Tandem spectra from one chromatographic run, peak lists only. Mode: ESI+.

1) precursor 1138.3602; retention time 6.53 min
abundant (33-100%): m/z 184.075
less abundant (8-33%): m/z 146.983; 184.049; 185.076; 186.079; 578.514; 732.526; 754.534; 756.553; 760.581; 761.596; 782.563; 783.567
low abundance (0-8%): m/z 183.960; 599.497; 695.468; 706.556; 728.519

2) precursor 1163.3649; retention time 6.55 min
abundant (33-100%): m/z 184.074; 782.566
less abundant (8-33%): m/z 146.981; 599.502; 723.495; 724.498; 760.586; 783.569; 784.570; 808.579
low abundance (0-8%): m/z 164.993; 198.090; 600.507; 754.546; 761.583; 785.583; 786.601; 809.593

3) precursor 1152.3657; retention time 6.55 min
abundant (33-100%): m/z 184.074
less abundant (8-33%): m/z 146.982; 599.506; 723.493; 760.586; 761.585; 762.589; 782.565; 783.574
low abundance (0-8%): m/z 86.096; 185.077; 600.502; 724.494; 808.581

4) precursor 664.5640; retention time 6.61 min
abundant (33-100%): m/z 664.567
less abundant (8-33%): m/z 109.053; 133.102; 551.320; 600.571; 601.562
low abundance (0-8%): m/z 178.125; 192.139; 250.254; 256.259; 280.258; 304.275; 360.325; 377.210; 378.266; 432.379; 552.347; 600.476

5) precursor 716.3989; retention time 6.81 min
abundant (33-100%): m/z 119.086; 184.074
less abundant (8-33%): m/z 129.056; 303.180; 699.368
low abundance (0-8%): m/z 91.056; 95.049; 133.015; 133.065; 171.048; 177.130; 215.111; 221.105; 237.100; 282.279; 313.128; 327.178; 464.288

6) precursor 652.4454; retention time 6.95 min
abundant (33-100%): m/z 218.155; 435.299
less abundant (8-33%): m/z 219.159; 264.266; 436.301; 437.302
low abundance (0-8%): m/z 220.157; 280.292; 283.290; 395.268

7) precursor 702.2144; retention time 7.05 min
abundant (33-100%): m/z 184.073; 223.063; 285.011; 299.062; 355.071; 359.025
less abundant (8-33%): m/z 167.057; 224.068; 225.043; 267.006; 281.049; 300.064; 301.064; 356.068; 357.065; 360.031; 373.080; 674.666

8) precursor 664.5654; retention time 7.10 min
abundant (33-100%): m/z 600.568; 664.565
less abundant (8-33%): m/z 601.576
low abundance (0-8%): m/z 97.099; 108.047; 141.029; 220.168; 230.154; 264.274; 280.254; 296.310; 360.326; 361.328; 446.388; 523.472; 524.481; 584.548; 661.899

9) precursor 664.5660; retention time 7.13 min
abundant (33-100%): m/z 600.573; 664.566
less abundant (8-33%): m/z 360.314; 432.376; 601.574
low abundance (0-8%): m/z 123.057; 125.131; 164.105; 179.187; 252.257; 265.288; 266.240; 282.290; 447.296; 498.307; 516.468; 602.575; 662.573

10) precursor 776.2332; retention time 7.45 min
abundant (33-100%): m/z 184.074; 223.064; 299.063; 355.069; 356.071; 359.028
less abundant (8-33%): m/z 167.057; 267.002; 268.977; 285.010; 300.064; 303.022; 357.070; 360.031; 361.023; 371.100; 373.079; 429.087

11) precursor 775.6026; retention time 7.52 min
abundant (33-100%): m/z 184.073
less abundant (8-33%): m/z 146.985; 185.077; 706.638
low abundance (0-8%): m/z 86.117; 140.114; 145.910; 166.122; 179.102; 275.277; 291.215; 299.053; 387.221; 409.256; 433.174; 612.437; 707.643; 775.598

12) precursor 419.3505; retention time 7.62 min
abundant (33-100%): m/z 153.055
less abundant (8-33%): m/z 125.058; 154.057
low abundance (0-8%): m/z 110.088; 111.047; 141.055; 150.096; 153.154; 167.075; 209.118; 226.954; 235.099; 255.138

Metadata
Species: Mus musculus
MS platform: impact
Sample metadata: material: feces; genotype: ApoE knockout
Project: ApoE-Knockout Mice Hypoxia Antibiotics
